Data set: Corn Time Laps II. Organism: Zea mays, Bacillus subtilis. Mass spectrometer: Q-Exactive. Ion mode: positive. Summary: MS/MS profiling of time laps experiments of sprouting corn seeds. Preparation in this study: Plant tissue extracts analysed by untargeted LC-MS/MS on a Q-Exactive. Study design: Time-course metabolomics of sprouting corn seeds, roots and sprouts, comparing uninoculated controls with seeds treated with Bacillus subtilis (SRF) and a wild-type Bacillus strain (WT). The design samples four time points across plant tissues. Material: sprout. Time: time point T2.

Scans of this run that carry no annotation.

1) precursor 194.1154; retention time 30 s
(194.1175,100) (135.0440,61) (107.0493,4) (176.1185,4)

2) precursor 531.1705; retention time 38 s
(277.0790,100) (204.0632,46) (259.0681,39) (112.0368,14) (188.0318,12) (441.2894,3) (229.0576,3) (160.0366,3)

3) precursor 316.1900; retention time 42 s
(203.1024,100) (153.0541,26) (195.0649,25) (211.1447,18) (86.0964,17) (183.1490,16) (316.1860,15) (185.0923,5)

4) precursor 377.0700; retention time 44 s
(309.0850,100) (291.0740,65) (158.9961,27) (219.0179,16) (173.0119,7) (237.0284,7) (98.9750,5) (351.0961,5) (177.0076,5) (257.0230,4) (112.9908,4) (333.0860,4) (166.8573,3) (102.8824,3)

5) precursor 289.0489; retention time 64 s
(261.0544,100) (279.0642,36) (217.0655,23) (192.0332,13) (235.0761,10) (215.0495,7) (174.0230,7) (243.0438,5)

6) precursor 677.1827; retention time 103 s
(350.0848,100) (515.2614,18) (403.8734,4) (389.4589,4) (263.0367,4) (354.8791,4) (99.0827,4) (275.2697,4)

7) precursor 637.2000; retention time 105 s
(637.1956,100) (365.1059,12) (347.0924,11) (611.5775,7) (225.0727,6) (543.8438,6) (193.0474,6) (270.0182,6) (359.3183,6) (86.0782,5)

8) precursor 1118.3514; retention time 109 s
(224.0556,100) (242.0660,56) (196.0605,50) (194.0449,18) (166.0498,14) (212.0554,12) (181.0370,9) (85.0286,5) (145.0497,5) (153.0547,4)

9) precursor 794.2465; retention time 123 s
(224.0554,100) (196.0604,62) (242.0658,51) (194.0448,18) (166.0499,16) (212.0553,12) (181.0369,10) (153.0545,5) (137.0473,3)

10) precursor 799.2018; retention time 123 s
(426.1007,100) (185.0421,69) (231.0474,41) (203.0522,13) (396.0896,12) (191.0552,12)

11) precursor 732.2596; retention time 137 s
(147.0438,100) (179.0488,30) (473.1510,27) (218.0810,23) (162.0219,12) (295.1101,12) (308.0917,11) (233.0587,10) (149.0743,9) (76.0220,9) (261.1276,8) (585.2032,7) (337.9256,6) (76.9620,6) (83.9622,6) (124.0207,6) (302.1073,6)

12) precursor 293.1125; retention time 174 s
(293.1125,100) (166.0500,80) (101.0599,25) (138.0548,6) (177.0544,4)

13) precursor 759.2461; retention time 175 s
(207.0653,100) (177.0545,44) (184.0733,22) (175.0388,21) (194.0448,13) (166.0502,6) (224.0564,5) (147.0442,4) (178.2259,4) (550.0078,4) (310.9806,4) (394.8086,4) (177.9871,4) (518.9062,3)

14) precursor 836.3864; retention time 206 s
(527.2790,100) (458.2103,28) (674.3310,27) (356.1884,27) (509.2642,18) (599.3036,11) (275.2007,9) (168.0845,7) (338.1783,7) (656.3223,7) (231.0432,6) (424.2529,6) (165.0663,5) (97.8797,5)

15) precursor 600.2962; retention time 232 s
(453.2416,100) (282.1517,42) (384.1714,35) (270.1030,12) (350.2151,12) (168.0841,11) (368.2252,9) (275.1999,8) (264.1414,8) (231.0434,7) (81.0700,6) (525.2621,6) (385.1792,5) (95.0854,5) (600.2952,5) (114.0374,4) (147.1167,4) (333.1872,4) (351.1978,3) (216.0563,3) (271.1100,3) (281.1443,3)

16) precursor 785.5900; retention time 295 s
(184.0733,100) (185.0768,14) (86.0965,10) (124.9996,6)

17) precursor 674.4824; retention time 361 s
(239.0915,100) (257.1022,52) (193.0859,34) (313.1640,19) (221.0807,18) (211.0969,11) (335.2195,5) (175.0757,5) (165.0906,4) (421.2574,4) (369.2266,4) (177.0892,3) (294.1348,3)

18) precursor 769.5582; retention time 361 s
(334.1646,100) (352.1760,93) (288.1593,41) (408.2383,36) (306.1697,29) (270.1481,27) (242.1533,25) (260.1646,23) (316.1543,21) (243.1384,9) (390.2282,4) (261.1483,4) (464.2999,4) (272.1635,4)

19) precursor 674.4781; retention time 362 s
(239.0915,100) (211.0967,12) (257.1025,11) (294.1345,9) (221.0819,8) (335.2191,7) (391.2799,6) (202.1227,5) (131.0841,5) (628.1211,5) (118.0556,4)

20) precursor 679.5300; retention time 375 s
(391.2590,100) (279.1335,54) (521.3951,32) (409.2722,28) (679.5259,23) (465.3329,20) (353.2051,16) (595.4671,16) (251.1392,9) (483.3425,8) (335.1967,7) (233.1280,7) (205.1339,6) (297.1443,5) (359.4073,5) (498.1454,4) (225.1261,4) (179.9376,4)

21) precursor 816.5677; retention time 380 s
(283.1172,100) (816.5591,57) (237.1125,10) (265.1066,9) (395.2400,6) (450.9937,6) (248.2594,5) (140.1092,5) (126.0597,5)

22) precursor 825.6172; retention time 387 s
(352.1758,100) (334.1646,87) (288.1592,44) (306.1707,29) (270.1479,22) (316.1531,20) (260.1645,18) (242.1540,18) (464.3015,11) (243.1380,4) (690.1837,4) (261.1496,4) (625.0090,4) (364.9528,3) (272.1653,3) (128.0367,3) (486.0637,3) (127.0015,3)

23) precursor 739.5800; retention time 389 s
(308.1489,100) (234.1481,23) (290.1389,19) (262.1442,13) (153.0558,5) (280.1538,5) (207.1389,5) (244.1340,4) (218.1534,4) (308.1832,4) (216.1389,3)

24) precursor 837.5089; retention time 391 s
(837.5079,100) (557.2686,44) (325.2097,13) (116.9923,6) (104.9925,6) (587.4517,5) (183.8940,5) (262.2328,5) (533.5165,4) (363.6748,4) (281.7164,4) (454.0722,4) (208.8905,4) (736.0551,4)

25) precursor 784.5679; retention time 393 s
(184.0733,100) (335.2574,11) (313.2729,11) (86.0963,9) (573.4875,5) (95.0856,4) (135.1165,3) (261.2201,3) (765.9030,3) (508.0524,3) (125.0001,3)

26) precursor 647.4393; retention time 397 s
(535.2971,100) (591.3603,77) (479.2334,72) (423.1716,48) (367.1096,22) (587.4318,7) (211.0598,7) (475.3053,5) (377.0214,4) (194.9241,4) (194.0073,4) (227.1927,4)

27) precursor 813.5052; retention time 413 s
(813.5099,100) (557.2695,28) (533.2684,20) (104.9923,11) (279.0445,8) (160.9825,8) (301.2116,4) (325.2107,4) (116.9925,3) (496.2502,3) (711.7041,2) (184.0750,2) (614.4564,2) (90.9768,2) (445.6977,2) (221.0018,2) (159.0032,2) (111.9499,2) (265.8086,2) (298.1277,2)

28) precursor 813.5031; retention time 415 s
(813.5079,100) (533.2688,21) (557.2681,20) (279.0441,8) (325.2092,5) (338.2800,5) (141.1825,5) (104.9920,5) (116.9923,5) (160.9827,5) (187.2050,5) (102.9748,5) (301.2081,4)

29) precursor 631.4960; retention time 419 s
(474.3127,100) (586.4391,47) (530.3760,44) (418.2514,34) (362.1878,15) (631.4887,15) (306.1235,3)

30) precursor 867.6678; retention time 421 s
(380.1701,100) (362.1582,97) (731.4560,49) (316.1539,35) (288.1587,28) (436.2334,27) (290.1743,21) (334.1623,12) (272.1649,11) (270.1486,11) (242.1533,11) (244.1689,11) (344.1497,10) (298.1431,8) (263.9280,6) (111.1472,6) (141.8922,6)
